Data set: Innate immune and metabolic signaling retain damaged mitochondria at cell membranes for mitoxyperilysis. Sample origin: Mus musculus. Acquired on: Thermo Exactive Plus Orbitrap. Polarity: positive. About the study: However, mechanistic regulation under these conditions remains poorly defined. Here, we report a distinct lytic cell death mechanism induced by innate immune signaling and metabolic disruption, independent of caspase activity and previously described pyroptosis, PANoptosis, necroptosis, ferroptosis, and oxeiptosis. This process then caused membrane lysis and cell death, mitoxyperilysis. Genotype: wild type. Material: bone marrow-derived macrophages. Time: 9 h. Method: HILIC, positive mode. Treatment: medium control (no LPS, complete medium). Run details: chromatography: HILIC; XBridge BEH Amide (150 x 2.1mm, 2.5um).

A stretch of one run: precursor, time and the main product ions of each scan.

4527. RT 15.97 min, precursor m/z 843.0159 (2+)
{"mass_to_charge": [186.995,268.998], "i": [62.7,100.0]}

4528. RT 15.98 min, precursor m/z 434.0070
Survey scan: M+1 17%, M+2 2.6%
{"mass_to_charge": [104.992,105.996,186.995,187.999], "i": [100.0,24.6,16.9,10.1]}

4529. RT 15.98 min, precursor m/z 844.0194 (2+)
{"mass_to_charge": [186.995,187.999,268.998,270.001], "i": [70.8,15.3,100.0,37.4]}

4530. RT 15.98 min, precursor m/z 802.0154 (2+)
{"mass_to_charge": [186.995,268.998,270.001,351.001,433.004], "i": [69.5,100.0,3.2,3.5,5.9]}

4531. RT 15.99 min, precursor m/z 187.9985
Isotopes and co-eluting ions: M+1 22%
{"mass_to_charge": [104.992,105.996], "i": [100.0,98.9]}

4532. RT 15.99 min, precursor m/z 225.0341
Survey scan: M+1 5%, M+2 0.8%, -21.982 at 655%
{"mass_to_charge": [62.982,104.992,116.992,135.003], "i": [5.1,100.0,18.0,3.0]}

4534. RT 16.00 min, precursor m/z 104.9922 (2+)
{"mass_to_charge": [50.700,56.435,56.711,65.163,68.178,71.392,74.977,79.215,79.969,82.863,97.124,101.757], "i": [81.3,83.5,80.1,85.5,91.4,87.7,94.7,97.9,95.4,100.0,93.7,96.8]}

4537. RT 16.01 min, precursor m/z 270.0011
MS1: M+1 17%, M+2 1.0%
{"mass_to_charge": [104.992,105.996], "i": [100.0,50.3]}

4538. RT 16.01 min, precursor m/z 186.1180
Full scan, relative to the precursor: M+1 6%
{"mass_to_charge": [50.994,53.062,58.927,60.027,81.035,83.961,98.100,143.822,186.118], "i": [0.8,0.9,0.9,0.8,1.0,0.9,1.0,1.1,100.0]}

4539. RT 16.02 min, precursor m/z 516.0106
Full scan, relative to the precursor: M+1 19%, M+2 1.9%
{"mass_to_charge": [104.992,105.996,186.995,187.999,268.998,270.001], "i": [100.0,19.7,54.9,27.0,2.5,2.5]}

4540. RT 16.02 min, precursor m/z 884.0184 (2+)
{"mass_to_charge": [186.995,268.998,270.001,290.980,351.001,372.983,433.004], "i": [55.1,100.0,3.3,2.8,4.5,2.2,9.3]}

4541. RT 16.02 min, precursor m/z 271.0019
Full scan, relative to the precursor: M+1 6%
{"mass_to_charge": [104.992,105.996,106.996], "i": [100.0,10.6,44.5]}

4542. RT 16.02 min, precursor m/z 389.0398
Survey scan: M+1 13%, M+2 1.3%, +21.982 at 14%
{"mass_to_charge": [62.982,104.992,116.992,126.974,135.003,144.985,186.995,208.977], "i": [5.4,100.0,12.0,2.1,5.3,2.4,17.7,2.0]}

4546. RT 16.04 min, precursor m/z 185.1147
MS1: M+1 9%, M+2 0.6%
{"mass_to_charge": [67.908,81.038,81.937,106.958,109.896,155.059,166.097,185.115], "i": [1.0,1.0,1.0,1.3,1.2,1.1,1.2,100.0]}

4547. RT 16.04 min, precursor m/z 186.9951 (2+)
{"mass_to_charge": [104.992], "i": [100.0]}

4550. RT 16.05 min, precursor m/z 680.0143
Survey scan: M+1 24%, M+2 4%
{"mass_to_charge": [104.992,105.996,186.995,187.999,268.998,270.001], "i": [68.3,8.8,100.0,32.7,26.8,14.2]}

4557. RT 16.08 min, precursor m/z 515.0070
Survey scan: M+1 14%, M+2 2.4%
{"mass_to_charge": [104.992,186.995,268.998], "i": [100.0,70.1,4.0]}

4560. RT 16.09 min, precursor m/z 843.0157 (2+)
{"mass_to_charge": [104.992,186.995,268.998], "i": [44.6,100.0,66.8]}

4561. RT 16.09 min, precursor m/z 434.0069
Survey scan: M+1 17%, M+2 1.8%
{"mass_to_charge": [104.992,105.996,186.995,187.999], "i": [100.0,24.6,16.4,11.0]}

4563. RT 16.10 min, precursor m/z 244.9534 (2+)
{"mass_to_charge": [80.948,104.992], "i": [100.0,46.7]}

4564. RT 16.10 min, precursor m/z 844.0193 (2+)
{"mass_to_charge": [104.992,105.996,186.995,187.999,268.998,270.001], "i": [51.8,4.7,100.0,21.6,58.1,21.3]}

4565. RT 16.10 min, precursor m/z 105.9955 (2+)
{"mass_to_charge": [52.939,54.917,60.710,62.173,64.107,64.927,71.633,72.125,73.929,82.930,87.548,95.190,110.348], "i": [15.6,16.6,16.3,16.1,15.2,100.0,17.6,19.3,17.0,18.0,18.6,21.5,19.1]}

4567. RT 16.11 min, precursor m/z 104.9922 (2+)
{"mass_to_charge": [50.270,50.969,52.764,72.601,87.238,89.441,91.286,91.632,93.532,95.706,102.805,108.164,108.914], "i": [67.9,66.6,67.9,77.8,86.6,76.7,80.8,95.0,79.6,100.0,96.0,82.9,83.7]}

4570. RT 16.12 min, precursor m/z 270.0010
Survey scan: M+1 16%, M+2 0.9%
{"mass_to_charge": [104.992,105.996], "i": [100.0,48.7]}

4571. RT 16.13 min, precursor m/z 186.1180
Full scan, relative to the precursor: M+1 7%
{"mass_to_charge": [59.085,80.041,97.990,132.131,186.118], "i": [0.9,1.1,1.1,1.1,100.0]}

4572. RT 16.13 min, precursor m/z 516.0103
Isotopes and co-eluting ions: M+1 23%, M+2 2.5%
{"mass_to_charge": [104.992,105.996,186.995,187.999,268.998,270.002], "i": [100.0,20.1,55.9,27.7,2.6,2.8]}

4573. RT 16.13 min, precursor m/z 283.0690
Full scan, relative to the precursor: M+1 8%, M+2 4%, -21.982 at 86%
{"mass_to_charge": [152.959,239.043,283.069], "i": [1.1,0.9,100.0]}

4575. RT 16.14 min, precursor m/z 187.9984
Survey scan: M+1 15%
{"mass_to_charge": [104.992,105.996], "i": [100.0,93.8]}

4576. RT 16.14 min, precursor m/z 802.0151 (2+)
{"mass_to_charge": [186.995,268.998,270.001,351.001,433.004], "i": [68.6,100.0,2.9,3.2,5.9]}

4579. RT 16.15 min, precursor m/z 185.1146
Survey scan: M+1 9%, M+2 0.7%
{"mass_to_charge": [55.084,94.918,116.118,158.051,174.808,185.115], "i": [0.9,1.0,0.9,1.2,1.1,100.0]}

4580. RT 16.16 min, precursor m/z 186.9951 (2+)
{"mass_to_charge": [104.992], "i": [100.0]}

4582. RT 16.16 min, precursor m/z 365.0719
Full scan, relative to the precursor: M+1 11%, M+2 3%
{"mass_to_charge": [283.069], "i": [100.0]}

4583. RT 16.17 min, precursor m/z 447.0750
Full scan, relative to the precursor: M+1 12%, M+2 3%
{"mass_to_charge": [283.069], "i": [100.0]}

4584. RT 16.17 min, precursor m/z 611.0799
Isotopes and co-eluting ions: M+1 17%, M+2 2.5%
{"mass_to_charge": [283.069], "i": [100.0]}

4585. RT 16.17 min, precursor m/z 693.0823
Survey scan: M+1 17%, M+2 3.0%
{"mass_to_charge": [283.069,387.054], "i": [100.0,2.4]}

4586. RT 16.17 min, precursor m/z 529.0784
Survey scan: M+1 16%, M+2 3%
{"mass_to_charge": [283.069], "i": [100.0]}

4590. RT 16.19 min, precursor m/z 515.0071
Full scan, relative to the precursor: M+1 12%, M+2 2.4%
{"mass_to_charge": [104.992,186.995,268.998,283.070], "i": [100.0,68.3,3.9,2.2]}

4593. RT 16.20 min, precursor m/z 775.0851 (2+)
{"mass_to_charge": [283.069,365.072,387.054], "i": [100.0,3.0,2.8]}

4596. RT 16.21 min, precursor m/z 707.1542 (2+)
{"mass_to_charge": [283.069,543.151], "i": [100.0,3.5]}

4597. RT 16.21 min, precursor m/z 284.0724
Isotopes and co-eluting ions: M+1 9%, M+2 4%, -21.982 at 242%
{"mass_to_charge": [152.959,240.047,284.073], "i": [0.8,0.7,100.0]}

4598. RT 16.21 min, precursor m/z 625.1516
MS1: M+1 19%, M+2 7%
{"mass_to_charge": [283.069], "i": [100.0]}

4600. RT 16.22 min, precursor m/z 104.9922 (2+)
{"mass_to_charge": [53.462,55.306,55.424,58.476,58.629,73.082,87.999,92.334], "i": [71.7,72.8,100.0,85.4,73.6,98.8,88.4,87.2]}

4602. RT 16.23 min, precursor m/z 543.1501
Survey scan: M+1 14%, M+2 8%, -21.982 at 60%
{"mass_to_charge": [283.069], "i": [100.0]}

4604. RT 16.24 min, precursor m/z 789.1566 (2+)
{"mass_to_charge": [283.069,543.150,565.132], "i": [100.0,7.1,2.4]}

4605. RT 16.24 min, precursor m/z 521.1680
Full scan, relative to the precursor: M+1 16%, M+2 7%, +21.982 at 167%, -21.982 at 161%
{"mass_to_charge": [261.087,283.069], "i": [6.6,100.0]}

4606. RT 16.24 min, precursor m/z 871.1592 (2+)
{"mass_to_charge": [283.069,543.150,565.131], "i": [100.0,14.8,5.7]}

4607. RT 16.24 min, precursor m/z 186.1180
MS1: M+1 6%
{"mass_to_charge": [55.003,64.001,76.891,76.930,108.892,186.118], "i": [1.0,1.2,1.1,1.0,1.0,100.0]}

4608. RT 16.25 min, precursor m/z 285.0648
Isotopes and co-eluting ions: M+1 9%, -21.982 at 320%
{"mass_to_charge": [154.955,241.038,285.064], "i": [1.1,1.0,100.0]}

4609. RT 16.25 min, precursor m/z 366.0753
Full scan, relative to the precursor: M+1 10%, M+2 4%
{"mass_to_charge": [283.069,284.073], "i": [25.3,100.0]}

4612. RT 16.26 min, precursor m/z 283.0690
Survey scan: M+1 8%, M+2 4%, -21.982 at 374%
{"mass_to_charge": [152.959,239.043,283.069], "i": [0.9,1.0,100.0]}

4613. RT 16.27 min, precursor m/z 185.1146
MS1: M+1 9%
{"mass_to_charge": [59.357,64.817,67.405,74.381,80.874,105.511,115.246,116.469,119.656,141.040,183.360,185.115], "i": [1.0,1.0,1.1,1.2,1.2,1.4,1.2,1.1,1.2,1.2,1.4,100.0]}

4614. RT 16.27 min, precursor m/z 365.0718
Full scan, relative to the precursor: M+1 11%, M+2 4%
{"mass_to_charge": [283.069], "i": [100.0]}

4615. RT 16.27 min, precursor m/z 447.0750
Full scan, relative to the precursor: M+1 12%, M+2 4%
{"mass_to_charge": [283.069], "i": [100.0]}

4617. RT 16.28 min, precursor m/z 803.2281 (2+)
{"mass_to_charge": [283.069,543.151], "i": [100.0,4.1]}

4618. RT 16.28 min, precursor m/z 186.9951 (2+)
{"mass_to_charge": [91.623,104.992], "i": [2.6,100.0]}

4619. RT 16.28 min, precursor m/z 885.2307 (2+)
{"mass_to_charge": [283.069,543.150], "i": [100.0,9.0]}

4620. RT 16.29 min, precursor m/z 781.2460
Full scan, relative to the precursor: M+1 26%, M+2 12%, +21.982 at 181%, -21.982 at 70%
{"mass_to_charge": [283.069,543.151], "i": [100.0,3.6]}

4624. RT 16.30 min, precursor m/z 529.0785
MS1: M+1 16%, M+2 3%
{"mass_to_charge": [283.069], "i": [100.0]}

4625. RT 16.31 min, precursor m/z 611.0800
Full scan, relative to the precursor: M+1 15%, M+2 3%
{"mass_to_charge": [283.069], "i": [100.0]}

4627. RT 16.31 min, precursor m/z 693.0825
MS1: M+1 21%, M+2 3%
{"mass_to_charge": [283.069,387.054], "i": [100.0,2.2]}

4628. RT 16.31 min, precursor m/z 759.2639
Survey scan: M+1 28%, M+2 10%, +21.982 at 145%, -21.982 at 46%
{"mass_to_charge": [261.087,283.069], "i": [7.4,100.0]}

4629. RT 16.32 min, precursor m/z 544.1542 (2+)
{"mass_to_charge": [283.069,284.073,285.064], "i": [100.0,78.7,2.2]}

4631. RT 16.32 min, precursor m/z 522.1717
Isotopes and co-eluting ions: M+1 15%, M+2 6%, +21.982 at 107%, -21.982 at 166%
{"mass_to_charge": [261.088,262.091,283.069,284.073], "i": [6.9,4.6,100.0,86.3]}
